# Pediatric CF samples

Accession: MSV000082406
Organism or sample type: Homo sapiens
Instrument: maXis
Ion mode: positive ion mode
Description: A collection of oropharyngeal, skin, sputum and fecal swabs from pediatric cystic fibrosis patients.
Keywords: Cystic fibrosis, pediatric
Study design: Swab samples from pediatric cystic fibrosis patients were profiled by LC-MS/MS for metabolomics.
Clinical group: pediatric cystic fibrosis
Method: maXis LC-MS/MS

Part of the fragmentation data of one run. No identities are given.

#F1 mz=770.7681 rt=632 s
S (>33%) | 770.766
M (8-33%) | 199.208 767.737 284.322 411.440 175.171 117.114 766.776 337.175
W (<8%) | 285.322 301.321 767.243 768.767 523.411 200.198 139.132 768.704 557.529 235.215 633.601 267.217 338.176

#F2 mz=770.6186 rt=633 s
S (>33%) | 770.622
M (8-33%) | 199.168 767.557 768.578
W (<8%) | 768.531 285.272 337.279 514.350 768.458 291.222 397.256 80.959 532.871 315.197 373.122 751.592 284.263 212.099 259.197 337.306 608.547 149.136

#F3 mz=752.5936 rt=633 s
S (>33%) | 227.199
M (8-33%) | 750.601 311.302 750.528 228.199
W (<8%) | 165.089 688.493 79.098 156.151 185.097 749.581 211.131 335.272 118.097 726.148 285.247 184.110 351.130 455.364 751.014 215.133 354.250

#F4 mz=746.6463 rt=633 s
S (>33%) | 309.276 311.293
M (8-33%) | 310.283 743.573 744.522
W (<8%) | 678.600 743.518 349.196 746.656 351.214 108.088 148.079 89.060 149.130 466.377 109.101 227.230 363.217 156.097 510.348 227.199 183.205

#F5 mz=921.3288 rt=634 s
S (>33%) | 921.327 307.323
M (8-33%) | 513.495 557.519 514.494 308.325 827.638 854.783 917.853 918.822 607.592 226.996 917.775 125.120 333.340 519.502 439.477 558.512 916.904
W (<8%) | 383.361 167.178 267.217

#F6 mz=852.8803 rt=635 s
S (>33%) | 283.316
M (8-33%) | 852.871 233.220 175.168 284.322 157.153 850.856
W (<8%) | 87.060 261.218 133.116 327.351 849.836 284.236 291.268 561.470 308.327 621.533 352.259 417.323 462.371 181.191 848.747

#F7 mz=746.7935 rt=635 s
S (>33%) | 309.337
M (8-33%) | 311.352 310.340
W (<8%) | 445.313 744.681 312.367 465.463 678.730 133.109 333.242 743.706 117.116 372.363 337.164 742.794 743.638 171.145 173.161 678.655 109.137 158.120 163.174

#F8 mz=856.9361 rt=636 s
S (>33%) | 854.966 856.939 854.051 233.265 157.184 175.202 853.943
M (8-33%) | 115.119 855.025 117.138 853.038 349.386 435.456 854.455 192.231 465.523 203.203 234.266 261.804 737.806 229.230 258.259

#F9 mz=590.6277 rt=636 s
S (>33%) | 590.623 587.775
M (8-33%) | 447.464 588.777 331.336 505.531 307.306 587.686 563.597 389.402 305.293 371.385 588.659 175.198 115.122 409.920 409.429 564.606 503.514 199.245 506.529 526.061

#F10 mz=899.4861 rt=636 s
S (>33%) | 899.483 513.588 307.384
M (8-33%) | 308.381 897.069 557.626 897.958 896.006 897.012 514.597 895.945 227.036 308.789 675.317 896.943 351.425 443.448 885.014 558.633 385.404 703.627 708.787

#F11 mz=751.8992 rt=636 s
S (>33%) | 751.896 749.802
M (8-33%) | 227.286 748.887 325.394 237.200
W (<8%) | 617.617 193.206 111.121 265.035 731.808 748.977 411.453 253.312 125.144 209.198 135.170 211.223 194.232 175.195 222.215 251.261

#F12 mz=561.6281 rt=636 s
S (>33%) | 561.628 559.732
M (8-33%) | 559.654
W (<8%) | 275.231 277.244 279.257 133.151 507.523 262.216 325.318 261.213 383.467 165.196 235.217 278.248 333.657 303.313 217.275 447.454 178.166 159.205 249.205

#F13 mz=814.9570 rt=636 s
S (>33%) | 634.820 652.838 814.952
M (8-33%) | 635.830 812.876 654.850 636.830 812.950 261.322 812.981 653.836 337.241 811.845 279.342 535.569 811.930 331.328 703.716 99.119 133.153 811.020 811.972

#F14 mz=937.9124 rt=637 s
S (>33%) | 937.911
M (8-33%) | 935.896
W (<8%) | 525.361 526.363 413.197 307.383 470.278 935.986 414.194 469.276 582.448 396.166 656.556 936.097 842.814 380.391 479.334 397.180 843.812 277.325 223.253 471.291

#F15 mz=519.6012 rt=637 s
S (>33%) | 235.220 519.605
M (8-33%) | 236.227
W (<8%) | 517.590 106.113 372.430 235.269 516.546 123.127 163.058 199.045 133.136 239.191 454.546 516.512 251.205 317.330 261.245 500.668 145.160 233.206 502.610

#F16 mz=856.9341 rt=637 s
S (>33%) | 175.201 233.265 854.955 157.183 856.935 349.389 854.052
M (8-33%) | 115.119 117.135 258.759 855.075 203.205 563.597 159.200 87.076 447.463 647.631 287.295 133.135 135.166 853.931 425.472

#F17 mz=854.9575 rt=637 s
S (>33%) | 854.962 175.200 117.138 203.209 233.266
M (8-33%) | 505.525 115.120 87.077 279.291 319.333 157.183 591.609 853.026 133.136 851.928 476.464 475.471 563.584 483.539 561.573 137.160 291.323

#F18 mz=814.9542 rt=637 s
S (>33%) | 634.820 814.960 652.847
M (8-33%) | 812.947 635.829 261.323 653.851 811.940 812.900 812.342 599.691 331.375 337.221 812.018 501.587 277.324 289.245 532.620 197.164 365.271 812.838 173.197

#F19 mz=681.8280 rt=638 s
S (>33%) | 365.276 681.828 337.234
M (8-33%) | 366.277 199.247 367.284
W (<8%) | 338.243 399.365 679.808 678.785 235.256 613.707 397.354 679.770 227.289 401.395 189.237 183.176 617.632 182.233 196.179 242.276

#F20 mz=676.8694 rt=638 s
S (>33%) | 365.276 337.236
M (8-33%) | 366.281
W (<8%) | 147.135 338.234 673.739 319.311 496.018 202.241 673.819 191.176 365.224 227.035 674.746 165.156 329.369 261.264 323.323 419.409 195.197 283.334 199.254

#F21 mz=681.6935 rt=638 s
S (>33%) | 365.207 337.168 681.695
M (8-33%) | 366.208 199.207 338.177 679.680
W (<8%) | 367.219 617.496 283.323 339.177 678.691 397.378 678.644 105.089 209.157 678.578 369.302 401.299 275.214 429.172 111.100

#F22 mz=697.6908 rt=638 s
S (>33%) | 697.690
M (8-33%) | 695.682 133.115 695.621 377.309 629.570 417.300 694.661 631.540 680.746 311.353
W (<8%) | 630.537 381.301 109.126 167.140 325.184 413.279 147.146 113.080 201.102 391.418 499.472

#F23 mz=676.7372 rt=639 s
S (>33%) | 365.205 283.316 337.168
M (8-33%) | 284.318 366.215
W (<8%) | 673.591 673.625 674.574 199.203 391.317 141.112 674.636 338.172 149.092 377.390 417.296 177.156 281.221 167.138 284.062 167.101 676.747

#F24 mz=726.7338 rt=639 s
S (>33%) | 726.737
M (8-33%) | 199.208 505.428 409.344 723.703 496.416 621.540 389.333 679.594 447.380 467.399 175.171 554.491 506.434 525.448 657.581 176.168 438.874 115.099 117.113 603.525 724.731

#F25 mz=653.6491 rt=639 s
S (>33%) | 337.169 338.174
M (8-33%) | 653.654 651.637 345.305
W (<8%) | 361.303 209.155 224.180 267.211 650.689 373.312 362.313 135.144 651.583 215.187 149.124 265.309 191.173 380.338 153.162 317.269 139.108

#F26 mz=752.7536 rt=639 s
S (>33%) | 752.749
M (8-33%) | 750.674 311.352 750.727 749.747 310.341 251.243 323.252 147.144 751.107
W (<8%) | 749.668 359.282 273.199 443.366 203.215 312.355 685.603 449.328 498.422 111.134 751.152 260.284

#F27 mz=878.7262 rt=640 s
S (>33%) | 874.600 875.107 309.277 878.726 875.622 874.106
M (8-33%) | 310.280 873.605
W (<8%) | 876.092 99.086 264.185 175.128 233.170 876.624 271.264 389.262 796.539 349.254 535.440 637.386 496.821 125.096

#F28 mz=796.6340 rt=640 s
S (>33%) | 796.627
M (8-33%) | 167.104 329.209 312.296 793.531 792.607 311.294
W (<8%) | 183.210 659.458 793.593 207.136 794.575 107.003 149.137 671.337 461.283 313.294 516.294 358.281 293.136 313.207 792.557

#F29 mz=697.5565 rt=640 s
S (>33%) | 697.558
M (8-33%) | 417.223 629.434 133.102 695.535 309.275 207.135 233.115 695.587 159.080 311.293 517.399 123.079 223.126 261.141 195.100 453.309 365.130 399.316 209.156 363.284 541.422

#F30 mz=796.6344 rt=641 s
S (>33%) | 796.633
M (8-33%) | 311.296 310.287 794.594
W (<8%) | 309.280 312.292 794.531 793.562 184.214 161.130 265.142 133.990 794.989 459.241 445.842 99.084 657.441 359.221 301.310 162.100 291.248 203.055

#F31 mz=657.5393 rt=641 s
S (>33%) | 345.238 401.226 657.544
M (8-33%) | 655.483 654.539 402.236 411.352 654.467 282.275 346.243 311.288 403.234 655.530 655.439 151.069 300.302 373.228 653.519 359.229 592.457
W (<8%) | 499.361 347.264

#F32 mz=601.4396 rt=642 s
S (>33%) | 317.173 601.441
M (8-33%) | 318.174 365.135 319.185 599.478 311.254 261.120 411.368 215.235 299.188
W (<8%) | 598.480 223.129 305.180 599.423 293.205 545.379 219.100 237.748 298.299 295.188 337.103

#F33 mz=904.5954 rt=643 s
S (>33%) | 902.620 901.619 904.596 902.116 901.120
M (8-33%) | 307.266 900.657 513.398 902.692 900.151 186.125 557.427 291.216 115.076 308.273 563.380 244.171 363.250 505.329 562.418
W (<8%) | 735.547 445.268

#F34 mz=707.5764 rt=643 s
S (>33%) | 365.135 707.578 311.296
M (8-33%) | 366.141 705.522 312.298 214.167 704.539
W (<8%) | 203.177 215.157 705.575 107.001 285.217 147.078 178.163 138.026 95.049 305.166 337.103 705.914 158.963 110.063

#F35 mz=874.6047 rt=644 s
S (>33%) | 874.600 872.126 871.629 233.172 871.119 505.329 157.121
M (8-33%) | 795.538 737.487 447.294 679.455 175.134 563.382 389.244 513.380 309.276 561.363 331.218 863.631 872.648 159.139 215.143

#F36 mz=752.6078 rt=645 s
S (>33%) | 752.605
M (8-33%) | 337.101 749.610 311.299 310.286 750.523 749.494
W (<8%) | 750.578 202.135 469.289 365.137 749.565 213.112 750.638 277.150 319.141 399.370 275.041 748.645 107.091 177.114 123.117

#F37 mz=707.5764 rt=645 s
S (>33%) | 365.135 707.576 366.136
M (8-33%) | 311.292 704.500 705.482 312.298 705.579 133.083
W (<8%) | 307.146 186.122 295.110 107.085 427.248 293.242 171.104 99.046 217.193 175.139 410.257 506.935 111.080

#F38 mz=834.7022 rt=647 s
S (>33%) | 309.279 834.700
M (8-33%) | 310.280 133.087 634.566 183.218 525.353 831.617 832.607 652.603 365.134 831.565 443.348 765.579 547.416 553.442 227.236 177.110
W (<8%) | 117.091 255.165 784.182 227.170

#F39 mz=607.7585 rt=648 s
S (>33%) | 117.091 505.330 175.132 503.320 157.123 389.249 447.297 313.192 115.076 211.093 564.374 390.251 215.140
M (8-33%) | 99.082 291.215 429.282 605.496 448.285 371.247 233.177 380.253 458.792

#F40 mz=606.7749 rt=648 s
S (>33%) | 175.134 447.291 117.091 233.176 563.382 505.332 331.212 389.250 503.324 115.072 604.472 291.218
M (8-33%) | 318.172 302.209 448.295 176.136 99.082 371.239 380.241 395.359 245.170 329.197

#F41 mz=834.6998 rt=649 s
S (>33%) | 309.278 310.283
M (8-33%) | 834.699 764.564 831.581 832.592 765.560
W (<8%) | 226.948 525.367 397.334 519.403 831.640 227.128 270.709 652.604 315.285 634.578 832.664 505.347 177.113 763.583 249.164

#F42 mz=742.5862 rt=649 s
S (>33%) | 262.251 309.277
M (8-33%) | 544.504 250.255 263.258 562.515 301.290 742.590 317.208 740.583 177.164 532.513 563.522 724.565 233.227
W (<8%) | 315.293 117.086 149.098 739.571 545.507 279.241 301.223

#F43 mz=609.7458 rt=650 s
S (>33%) | 609.746 389.251 505.333 447.291
M (8-33%) | 563.376 117.092 175.131 448.294 467.309 438.283 233.174 186.122 429.284 607.521 506.338 607.473 437.277 244.165 351.222 503.306 496.321 331.206

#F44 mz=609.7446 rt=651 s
S (>33%) | 609.743 447.290 505.334 389.246 117.093
M (8-33%) | 313.197 563.378 228.815 607.458 506.333 175.130 233.174 448.297 390.257 409.263 215.160 267.172 525.346 564.377 561.351 409.767 607.514

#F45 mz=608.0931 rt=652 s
S (>33%) | 505.336 447.293 389.249 563.375 233.173 117.091 175.134 157.124 186.122 380.245 445.271 561.359 409.267
M (8-33%) | 448.294 503.317 605.509 331.209 438.290 506.340 244.161 387.234 467.301

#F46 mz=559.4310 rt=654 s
S (>33%) | 275.162
M (8-33%) | 276.163 559.432 303.192
W (<8%) | 277.164 273.142 557.424 301.173 261.144 237.086 262.141 193.128 274.147 484.385 180.067 283.258 214.169 445.878 280.103 275.290 325.190 121.104

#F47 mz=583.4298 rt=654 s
S (>33%) | 583.432 299.157 301.177 303.191
M (8-33%) | 285.297 253.216 221.115 249.143 581.446 300.168 580.483 181.123 197.116 272.233 275.161 195.139 281.288 311.203 204.188 244.144
W (<8%) | 218.085 123.115

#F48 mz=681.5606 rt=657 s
S (>33%) | 681.561 365.135 337.104
M (8-33%) | 366.137 679.554 401.223 338.109 284.267
W (<8%) | 283.260 399.208 207.140 427.207 183.101 151.116 243.097 133.102 339.110 221.112 383.217 184.095 307.120 279.148

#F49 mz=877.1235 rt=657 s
S (>33%) | 307.262 877.121 513.387
M (8-33%) | 557.417 233.178 157.126 874.607 533.414 293.144 814.596 558.415 99.079 873.719 159.139 678.615 234.176 263.235 514.385 324.222 872.715 186.123 382.679

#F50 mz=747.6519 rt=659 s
S (>33%) | 309.277
M (8-33%) | 310.279 311.290
W (<8%) | 745.534 747.652 262.253 263.254 312.293 744.595 745.602 744.565 745.193 265.254 545.508 151.095 247.234 546.504 271.264 121.103 353.319 183.207 309.334

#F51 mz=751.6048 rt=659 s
S (>33%) | 751.602
M (8-33%) | 227.200 309.281 310.279
W (<8%) | 311.301 749.604 312.298 269.225 117.095 749.655 167.106 239.149 177.112 749.503 515.369 228.203 114.147 496.841 103.073 194.097 283.179 239.119

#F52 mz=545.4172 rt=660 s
S (>33%) | 233.115 545.419
M (8-33%) | 261.139 199.168 234.121 337.105 263.161 543.392
W (<8%) | 262.145 284.282 220.099 202.169 159.111 251.129 147.120 136.118 219.167 234.094 484.372 542.288 286.176 135.117

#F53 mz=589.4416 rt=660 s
S (>33%) | 305.172
M (8-33%) | 589.445 306.173 111.042 587.418
W (<8%) | 333.207 319.186 587.548 111.115 283.258 159.121 284.265 301.178 447.323 138.080 586.402 477.355 143.083 147.079 237.192 327.243 297.283

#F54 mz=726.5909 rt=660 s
S (>33%) | 726.595 723.575 724.575
W (<8%) | 409.264 262.254 331.188 564.377 285.266 283.272 397.388 641.433 399.290 612.923 133.100 239.159 371.257 203.175 380.248 415.288 249.142 521.372 424.386

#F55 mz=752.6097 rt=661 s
S (>33%) | 752.608 227.199
M (8-33%) | 311.292
W (<8%) | 749.601 411.359 228.201 195.099 750.606 310.297 750.656 307.185 353.236 309.281 123.117 750.529 465.341 175.134 572.512 174.105 369.338 750.178 278.215

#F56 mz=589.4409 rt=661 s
S (>33%) | 305.173
M (8-33%) | 589.444 587.425 587.475 306.174 333.201 111.040 151.107 277.139
W (<8%) | 217.117 319.182 110.066 165.087 587.582 291.153 304.164 149.091 447.357 148.115 177.086 567.057 187.146

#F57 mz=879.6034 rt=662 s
S (>33%) | 879.595 877.119 307.263 876.621 877.621 557.419 513.394
M (8-33%) | 308.267 558.416 877.727 341.232 514.389 99.082 293.138 495.325 157.123 382.773 449.314 319.206 439.342
W (<8%) | 175.136 177.114

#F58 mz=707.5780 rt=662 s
S (>33%) | 707.577 365.134
M (8-33%) | 311.291 366.138 227.200
W (<8%) | 427.207 705.533 312.299 310.278 309.285 704.509 313.305 226.956 137.136 105.073 249.148 365.264 419.242 239.132 428.208 210.151 263.240

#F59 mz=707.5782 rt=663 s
S (>33%) | 707.580 365.135
M (8-33%) | 311.296 227.199 366.141
W (<8%) | 309.277 310.285 312.298 705.490 704.513 705.575 89.061 239.148 427.200 108.090 393.303 704.567 311.252 306.255 345.243 127.151 90.977

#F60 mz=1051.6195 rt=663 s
S (>33%) | 1051.620
M (8-33%) | 1049.604
W (<8%) | 453.029 1049.681 583.169 1049.538 585.177 811.525 226.953 335.260 219.122 654.361 248.144 583.033 799.612 955.616 1048.664 639.234 769.341 444.839 361.230 409.254

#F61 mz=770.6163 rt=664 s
S (>33%) | 770.615 767.599 768.604
M (8-33%) | 260.233 337.103 385.238 588.534 768.768 766.590
W (<8%) | 283.268 509.399 285.262 145.099 487.307 133.096 553.456 589.537 485.280 115.074 286.276 547.439 201.139

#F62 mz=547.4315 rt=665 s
S (>33%) | 235.129 547.432
M (8-33%) | 545.412 233.114 337.104 261.148
W (<8%) | 151.116 141.127 113.061 101.056 234.088 545.466 249.149 263.163 138.064 235.193 261.175 221.204 236.138 513.520 443.393 338.102

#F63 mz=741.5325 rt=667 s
S (>33%) | 562.523 175.132 233.172 544.519 724.561 739.576 215.145 679.451 397.378 389.247 621.417 309.277 438.281 447.301 186.124 739.513
M (8-33%) | 117.093 115.078 739.452 725.586 619.387 185.114
